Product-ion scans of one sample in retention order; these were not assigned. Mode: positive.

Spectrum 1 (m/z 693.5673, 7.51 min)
# mass/charge	Abundance
140.0775	9
147.0924	9
266.2721	9
306.2700	9
326.2960	11
520.4982	6
522.5203	8
524.5059	25
534.5156	7
550.5158	13
550.5533	7
551.5018	7
552.5358	100
553.5423	38
554.5421	10
676.5728	9
678.5811	30
691.5536	7

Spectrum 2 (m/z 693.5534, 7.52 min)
# mass/charge	Abundance
255.1890	7
266.2668	8
308.2848	4
326.3015	5
522.5187	7
524.5135	4
525.5046	4
534.5251	6
550.5185	12
552.5354	100
553.5367	29
678.5858	21
679.5869	6
680.6046	4
691.5582	6
693.5621	36

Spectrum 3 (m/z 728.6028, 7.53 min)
# mass/charge	Abundance
146.0850	15
161.1104	18
171.0906	14
198.9551	27
215.1646	20
231.1901	14
255.1989	77
299.2475	61
412.2050	15
440.2705	14
441.2760	14
511.4540	26
650.5574	24
668.5604	100
669.5724	27
711.5917	15
712.6138	23
726.8150	16

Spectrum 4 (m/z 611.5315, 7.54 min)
# mass/charge	Abundance
83.0525	10
99.9554	12
115.0593	52
134.0766	9
347.2933	10
351.2934	12
352.2793	13
365.3004	15
369.3070	26
370.2940	9
466.2315	9
486.2560	10
554.3342	9
556.3568	11
575.3476	11
590.9706	9
608.5555	13
611.5330	100

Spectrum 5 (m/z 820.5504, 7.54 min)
# mass/charge	Abundance
87.0107	19
181.0759	15
280.2964	15
283.0063	44
334.2669	27
428.2531	17
512.2037	18
558.4968	28
560.4971	100
561.4999	28
561.5259	33
562.5234	20
566.5536	31
578.5231	21
649.4757	16
658.4775	35
764.4986	21
818.5264	36

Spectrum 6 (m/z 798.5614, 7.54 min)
# mass/charge	Abundance
312.2780	5
536.5018	10
537.5072	5
538.5172	100
539.5209	38
540.5223	6
798.5551	8

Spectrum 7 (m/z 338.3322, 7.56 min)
# mass/charge	Abundance
107.0579	5
135.0539	6
137.0273	4
139.0510	8
149.1040	8
163.1247	7
164.9177	4
165.0306	6
175.1255	4
178.1441	4
192.0472	5
205.1739	5
212.1831	5
282.2789	8
303.2871	14
321.3045	16
322.3024	4
338.3309	100

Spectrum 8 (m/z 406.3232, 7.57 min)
# mass/charge	Abundance
97.0376	8
116.0436	9
130.0402	11
147.0932	11
181.0499	8
187.0775	10
236.9386	10
251.1051	8
267.1068	8
310.7072	9
319.1873	8
326.7786	7
360.3069	11
361.1110	7
365.1801	7
373.0639	7
387.2092	11
406.3219	100

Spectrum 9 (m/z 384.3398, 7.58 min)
# mass/charge	Abundance
88.9885	7
107.0571	14
121.0703	7
125.1044	7
135.0523	9
136.1048	9
150.1143	7
152.0548	7
183.0470	7
220.0670	8
304.3034	8
321.3051	9
337.9727	8
338.3317	100
339.3331	33
340.3385	12
369.3476	7
382.1538	7

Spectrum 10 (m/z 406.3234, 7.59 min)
# mass/charge	Abundance
82.9127	12
98.9530	7
159.0590	9
165.0318	9
183.0174	9
221.1554	6
248.9636	8
287.1283	6
289.9113	9
343.9996	5
347.1714	13
360.3134	13
364.7093	9
367.2226	10
368.2544	7
372.2110	7
384.0058	6
406.3289	100

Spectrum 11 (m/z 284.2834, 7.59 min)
# mass/charge	Abundance
79.0216	5
80.9160	4
100.0453	5
142.0559	3
154.9723	5
169.1405	6
186.1746	5
191.0909	4
201.1079	3
209.0567	3
209.1229	8
217.1085	7
223.0243	5
243.1241	6
249.1292	7
259.8898	5
284.2835	100

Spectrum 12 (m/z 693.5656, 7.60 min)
# mass/charge	Abundance
255.1942	7
264.9601	4
266.2737	6
306.2719	4
308.2851	5
326.2964	9
471.2922	5
520.5060	5
522.5278	4
524.4949	10
534.5214	12
550.5144	13
551.5286	8
552.5336	100
553.5409	43
554.5408	9
678.5870	31
679.5845	11

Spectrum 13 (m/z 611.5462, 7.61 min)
# mass/charge	Abundance
81.0377	26
97.0320	13
115.0576	75
128.9269	16
168.0851	17
184.0481	13
279.1025	12
299.2194	12
309.0806	14
351.2927	21
352.2705	38
353.2789	13
369.3124	20
428.0838	12
452.2609	13
555.5135	15
609.3705	14
611.5452	100

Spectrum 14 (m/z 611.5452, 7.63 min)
# mass/charge	Abundance
115.0593	100
116.0448	46
123.0933	21
133.0735	54
141.0412	27
176.8972	31
184.0576	22
310.2704	23
351.1978	23
352.2874	37
369.3368	37
371.1154	21
422.7954	25
455.2791	21
593.5422	20
595.1191	26
608.2877	20
609.3179	41

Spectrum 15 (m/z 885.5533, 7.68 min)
# mass/charge	Abundance
101.0314	15
204.0706	14
286.9814	19
287.9933	15
313.2070	11
387.2456	17
432.1925	12
473.1993	12
547.2285	100
548.2402	19
557.2192	16
579.2498	29
600.4225	12
606.2379	42
607.2538	67
608.2620	12
631.3799	12
885.5562	91

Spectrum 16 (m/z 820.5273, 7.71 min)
# mass/charge	Abundance
203.0355	13
205.0694	10
283.0109	39
290.7790	9
294.2654	10
353.2523	9
413.2622	8
558.4691	8
558.4962	12
560.4968	57
561.5239	8
566.5374	10
764.4896	12
792.4665	8
817.6305	14
818.4664	18
818.5165	27
820.5350	100

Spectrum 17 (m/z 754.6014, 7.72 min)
# mass/charge	Abundance
159.0931	6
161.0733	4
255.1969	18
256.2009	6
313.2614	14
314.2658	5
454.2935	8
455.2957	4
537.4580	6
647.5344	7
676.5689	13
694.5765	31
695.5761	13
696.5947	10
697.6096	5
736.5953	11
752.5909	7
754.6022	100

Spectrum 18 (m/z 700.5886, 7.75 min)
# mass/charge	Abundance
82.8991	6
184.0564	7
323.2662	15
341.2763	12
416.3099	100
417.3126	27
477.4688	5
525.5089	5
526.5096	8
560.4965	13
658.4715	11
678.5899	10
679.5923	15
680.6023	19
681.5928	6
682.5976	10
697.5936	18
698.5817	8

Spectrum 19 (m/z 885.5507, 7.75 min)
# mass/charge	Abundance
175.0135	13
313.2868	12
353.0841	11
494.3603	11
510.2816	11
520.2303	12
547.2337	100
548.2429	22
549.2413	12
550.2479	12
569.2053	12
606.2448	20
607.2524	92
608.2554	24
648.4583	11
719.4952	11
828.5033	11
885.5561	47

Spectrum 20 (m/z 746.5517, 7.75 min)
# mass/charge	Abundance
125.9936	24
151.0872	13
178.1027	16
215.1635	23
255.1953	13
302.2059	18
339.2716	12
341.2574	14
464.2731	100
465.2773	30
466.2945	71
467.2929	24
488.2758	15
507.3081	14
663.4504	13
743.4608	12
744.5079	16
744.5959	21

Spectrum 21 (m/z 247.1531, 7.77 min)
# mass/charge	Abundance
124.0607	100
125.0626	10
148.0614	5
165.0891	5
189.0970	5
247.1523	15

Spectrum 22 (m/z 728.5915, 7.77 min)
# mass/charge	Abundance
161.0772	7
161.1081	17
173.1106	7
255.1942	22
265.0918	8
299.2472	45
336.2852	7
394.2943	7
416.3115	10
417.3145	7
440.2715	7
511.4441	15
583.5498	7
650.5644	8
668.5629	52
669.5665	26
725.4752	7
728.5861	100

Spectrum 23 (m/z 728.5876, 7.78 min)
# mass/charge	Abundance
80.9186	8
135.0876	6
185.1081	6
255.1975	14
261.1484	7
285.2336	10
299.2477	16
394.3094	6
440.2756	5
443.2680	5
621.5291	6
650.5483	12
651.5729	8
668.5684	32
669.5651	12
710.5658	13
726.5763	8
728.5862	100

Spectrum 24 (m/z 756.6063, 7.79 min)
# mass/charge	Abundance
147.0927	5
255.1939	16
256.1983	5
313.2637	16
314.2681	5
394.3070	4
454.2876	11
647.5375	6
676.5654	9
694.5803	25
695.5856	15
696.5950	10
697.5942	6
736.5928	7
754.6019	100
756.6158	26

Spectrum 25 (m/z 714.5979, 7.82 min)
# mass/charge	Abundance
125.9943	9
131.0620	7
147.0953	11
156.0801	14
187.1270	10
193.0682	8
255.1996	29
321.1891	9
337.2684	10
643.0947	9
654.5328	10
694.5793	74
695.5834	35
696.5942	100
697.6015	31
698.6094	15
712.5842	32
714.6003	20

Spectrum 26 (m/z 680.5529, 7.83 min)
# mass/charge	Abundance
294.2672	8
312.2809	11
509.4953	5
520.5101	9
536.5012	6
538.5171	100
539.5218	33
540.5219	10
677.5061	6
678.5786	5

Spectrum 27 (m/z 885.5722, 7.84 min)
# mass/charge	Abundance
121.0778	9
286.9725	10
313.2524	10
347.9994	11
454.9056	13
510.2514	14
518.2194	11
547.0546	11
547.2281	89
548.2367	35
579.2489	20
606.2404	24
607.0187	11
607.2590	100
608.2530	44
610.2656	10
798.5240	10
882.6972	9

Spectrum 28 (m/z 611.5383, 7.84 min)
# mass/charge	Abundance
90.0238	9
115.0590	31
117.9371	10
142.1015	9
179.1661	10
195.9622	11
237.2041	14
267.1028	11
281.0398	15
295.1237	10
310.3287	14
332.8259	9
338.3057	12
351.2907	41
369.3025	20
435.1979	9
597.3549	10
611.5391	100

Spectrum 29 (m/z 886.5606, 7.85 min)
# mass/charge	Abundance
97.0703	14
278.8109	11
285.1101	15
349.1516	12
473.1911	24
519.2287	16
547.2329	74
548.2238	27
606.2557	16
607.1949	18
607.2545	100
608.2518	27
638.9694	13
692.5651	11
794.7736	13
857.5715	25
858.5646	15
886.5657	95

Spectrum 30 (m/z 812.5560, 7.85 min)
# mass/charge	Abundance
184.8655	6
265.2570	4
266.2708	7
281.2869	5
308.2910	9
326.2917	16
535.5316	6
550.5173	23
551.5269	10
552.5331	100
553.5383	33
554.5388	13
792.6771	4
794.5645	6
810.5364	5

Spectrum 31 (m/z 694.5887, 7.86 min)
# mass/charge	Abundance
147.0926	6
284.2843	5
308.2845	6
326.2947	16
522.5211	9
524.5038	10
525.5010	6
534.5236	8
550.5200	9
552.5336	100
553.5367	63
673.5291	8
678.5845	41
679.5903	10
680.5869	5
691.4938	6
691.5604	11
692.5278	7

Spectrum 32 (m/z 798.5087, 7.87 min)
# mass/charge	Abundance
326.2973	5
520.5092	6
536.5013	11
538.5168	100
539.5227	43
540.5217	6
556.5286	5

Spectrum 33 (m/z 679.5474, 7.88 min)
# mass/charge	Abundance
312.2819	7
508.4967	4
520.5063	5
538.5173	100
539.5215	36
540.5215	10
679.5412	24

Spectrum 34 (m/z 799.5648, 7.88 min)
# mass/charge	Abundance
312.2714	4
326.2957	7
536.4945	6
538.5169	100
539.5188	40
540.5182	13

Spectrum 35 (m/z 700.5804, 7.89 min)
# mass/charge	Abundance
119.0593	14
159.0955	10
161.1096	17
184.0551	6
279.1310	7
293.1640	8
323.2587	31
341.2725	19
416.3069	100
417.3099	26
523.4781	7
578.5112	13
658.4819	13
679.5876	25
680.5889	28
682.5759	7
697.5955	19
698.6062	8

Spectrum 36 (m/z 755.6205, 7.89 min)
# mass/charge	Abundance
147.0930	17
159.0944	18
161.1094	23
255.1955	75
256.1954	14
313.2634	86
314.2632	17
454.2851	46
455.2910	15
537.4595	19
647.5425	21
676.5654	36
677.5720	17
694.5806	100
695.5811	50
696.5901	44
697.6041	21
736.5908	23

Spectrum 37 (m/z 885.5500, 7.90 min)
# mass/charge	Abundance
313.2684	17
445.1857	11
475.2043	12
481.2388	10
491.2002	10
492.2489	9
519.2689	12
520.2363	12
547.2285	100
548.2401	31
549.2447	21
579.2571	13
580.2577	14
606.2416	42
607.2543	56
608.2548	38
609.2763	15
828.4835	15

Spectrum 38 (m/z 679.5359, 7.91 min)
# mass/charge	Abundance
252.2538	4
312.2772	8
509.4969	5
520.5065	7
521.5103	5
538.5173	100
539.5176	41
540.5260	8
679.5347	25

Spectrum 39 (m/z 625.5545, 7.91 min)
# mass/charge	Abundance
225.9149	4
227.9118	8
229.9035	5
269.9237	5
287.9343	4
289.9349	5
331.9438	5
475.9835	5
477.9790	8
539.9992	12
541.0035	4
558.0093	4
622.0287	100
623.0318	35
624.0430	4
625.5519	5

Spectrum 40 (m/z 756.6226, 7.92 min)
# mass/charge	Abundance
147.0950	5
161.1103	9
173.1110	6
255.1955	30
313.2607	23
314.2651	10
454.2892	13
537.4603	5
676.5684	8
677.5739	9
694.5768	26
695.5801	21
696.6020	8
697.5923	6
736.5897	8
738.6103	6
754.6019	100
756.6161	50

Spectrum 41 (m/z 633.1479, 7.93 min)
# mass/charge	Abundance
147.0943	9
158.9683	8
161.0696	8
264.2525	11
294.1674	8
357.2609	8
368.2490	8
373.0885	11
392.2818	12
458.4427	8
489.3049	8
494.4863	19
495.4517	15
520.5562	9
587.5543	8
631.3234	10
631.5812	17
633.1527	100

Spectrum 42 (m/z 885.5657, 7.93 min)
# mass/charge	Abundance
233.1004	7
333.2605	8
447.2149	8
475.2057	8
491.2253	9
519.2313	14
547.2310	68
548.2300	35
549.2346	18
579.2532	23
579.2936	10
589.2440	7
606.2458	22
607.2549	100
608.2592	33
745.5425	8
859.5612	7
880.5004	7

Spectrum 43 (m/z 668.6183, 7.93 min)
# mass/charge	Abundance
96.0641	11
185.1137	11
320.2798	13
346.6988	9
382.3343	10
406.7453	10
495.4750	16
496.4744	17
524.5002	100
525.5041	62
526.5102	18
652.5725	34
653.5757	10
664.5872	11
665.5269	27
665.6082	20
666.6149	28
668.6217	37

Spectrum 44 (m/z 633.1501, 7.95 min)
# mass/charge	Abundance
117.0631	1
147.0446	1
209.0166	2
279.0707	1
356.0618	2
357.0642	2
371.0920	2
372.0884	4
373.0921	2
392.2766	2
406.2028	1
494.4910	3
495.4431	2
538.5119	1
630.5922	2
631.4495	2
631.5770	1
633.1499	100

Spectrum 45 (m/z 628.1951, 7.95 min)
# mass/charge	Abundance
115.0576	19
207.0152	28
223.0482	43
266.9843	35
281.0400	47
284.9972	17
297.0759	22
301.0482	17
355.0587	65
357.0558	20
371.0932	100
372.0930	34
373.0892	24
445.1120	20
624.5704	18
625.5502	63
626.4781	26
626.5546	35

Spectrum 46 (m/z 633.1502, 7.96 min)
# mass/charge	Abundance
225.0448	3
226.0470	1
283.0287	1
284.9997	1
299.0491	1
299.1945	1
301.0469	1
356.0547	1
357.0596	2
371.0926	3
373.0897	4
382.3388	3
446.1126	2
447.1165	1
538.5206	2
630.5220	1
631.5712	1
633.1501	100

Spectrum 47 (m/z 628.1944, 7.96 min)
# mass/charge	Abundance
115.0609	31
207.0157	42
223.0473	66
225.0235	31
266.9835	31
281.0378	42
285.0003	22
299.0488	25
341.0115	21
355.0596	68
356.0602	22
371.0910	100
372.0925	22
373.0892	24
445.1156	31
625.5540	56
626.4965	27
626.5486	65

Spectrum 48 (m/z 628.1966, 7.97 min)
# mass/charge	Abundance
115.0601	19
223.0481	34
224.0492	25
266.9852	36
281.0388	25
284.9982	20
297.0708	27
299.0557	26
355.0593	57
356.0638	37
371.0948	100
372.0923	47
373.0963	27
429.0860	17
445.1183	32
625.5511	87
626.4799	70
626.5525	28

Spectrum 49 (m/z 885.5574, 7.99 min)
# mass/charge	Abundance
313.2646	10
431.1816	14
447.2184	10
475.2093	14
519.2350	12
547.2320	100
548.2370	43
549.2482	10
576.2375	13
579.2678	11
606.2505	22
607.2576	68
608.2546	40
616.0529	11
635.5538	9
857.5591	13
881.5613	11
885.5594	88

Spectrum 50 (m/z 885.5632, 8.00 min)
# mass/charge	Abundance
419.2124	7
432.1872	8
445.2014	7
475.2026	10
519.2364	8
520.2387	10
521.2405	7
547.2347	67
548.1911	6
548.2338	25
549.2408	11
579.2585	18
580.2573	10
606.2465	15
607.2631	45
608.2614	23
857.5646	6
885.5607	100

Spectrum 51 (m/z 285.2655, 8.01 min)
# mass/charge	Abundance
82.0419	8
83.0522	8
85.0783	9
103.0467	10
123.0540	7
138.0359	6
143.0843	6
156.0779	7
159.1181	10
192.0947	8
195.1530	7
197.0648	10
209.1734	7
215.0160	7
215.1780	7
261.8739	6
279.9323	7
285.2653	100

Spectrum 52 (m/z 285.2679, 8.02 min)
# mass/charge	Abundance
80.9168	12
98.0736	16
101.0296	24
103.0413	8
111.0535	14
112.9189	8
179.0467	14
201.1656	11
206.1015	12
242.8539	13
249.2395	11
251.1789	8
261.8878	13
283.2250	11
283.2644	13
285.2657	100

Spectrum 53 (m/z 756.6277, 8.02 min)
# mass/charge	Abundance
121.0360	7
147.0945	8
161.1100	9
255.1962	26
256.2025	6
313.2609	19
314.2664	7
454.2876	12
647.5339	6
676.5660	11
678.5882	6
694.5791	39
695.5870	26
696.5903	17
697.5999	6
736.5834	10
737.5992	6
754.6009	100

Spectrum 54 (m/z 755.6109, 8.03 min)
# mass/charge	Abundance
147.0950	14
161.1105	21
173.1092	10
255.1957	33
313.2614	58
314.2704	11
454.2835	21
537.4660	15
647.5385	17
676.5673	17
678.5765	11
694.5819	71
695.5828	38
696.5862	33
697.6022	13
736.5895	29
752.5861	12
755.6054	100

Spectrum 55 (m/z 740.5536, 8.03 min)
# mass/charge	Abundance
95.0623	9
122.0714	9
136.0439	8
147.9820	14
179.0867	13
282.2659	10
299.2412	14
307.1394	8
313.2634	100
314.2638	37
454.2887	52
455.2914	20
464.2824	18
489.2808	11
648.4891	8
682.5662	11
736.6192	11
736.9849	8

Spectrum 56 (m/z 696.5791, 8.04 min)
# mass/charge	Abundance
162.1069	20
255.1974	10
284.2808	11
326.2959	15
416.3103	31
524.4956	30
525.5012	16
534.5037	11
552.5361	100
553.5395	77
554.5471	12
560.4996	14
678.5867	66
679.5924	47
680.6181	17
681.6051	19
693.5503	25
694.5735	28

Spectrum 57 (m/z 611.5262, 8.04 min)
# mass/charge	Abundance
115.0591	41
116.0440	9
125.1059	15
133.0721	17
161.9960	9
219.0800	10
237.2057	16
259.1907	8
333.3185	8
347.2910	12
351.2226	8
351.2952	14
355.0598	18
365.3026	15
371.0930	11
371.1370	10
479.2557	9
611.5344	100

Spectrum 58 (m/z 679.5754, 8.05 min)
# mass/charge	Abundance
294.2701	4
509.4898	5
538.5148	100
539.5206	36
540.5318	5
677.5172	4

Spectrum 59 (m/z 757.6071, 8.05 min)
# mass/charge	Abundance
159.0931	10
255.1937	34
256.1975	9
313.2637	23
454.2954	7
647.5527	7
676.5635	15
677.5687	11
678.5671	6
694.5809	36
695.5851	28
696.5856	17
697.6071	7
736.5856	8
737.5942	8
738.5987	7
754.6016	100
755.6057	51

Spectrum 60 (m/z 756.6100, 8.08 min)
# mass/charge	Abundance
145.0768	9
161.1112	12
255.1936	28
256.1986	15
313.2613	35
314.2676	10
394.3010	8
454.2880	14
537.4702	11
647.5470	12
676.5642	12
678.5771	10
694.5783	61
695.5792	34
696.5916	15
737.6054	8
754.6010	100
756.6110	51

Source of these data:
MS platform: maXis
Run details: run type: blank
Project: 20200205 FecalKit LCMS Evaluation
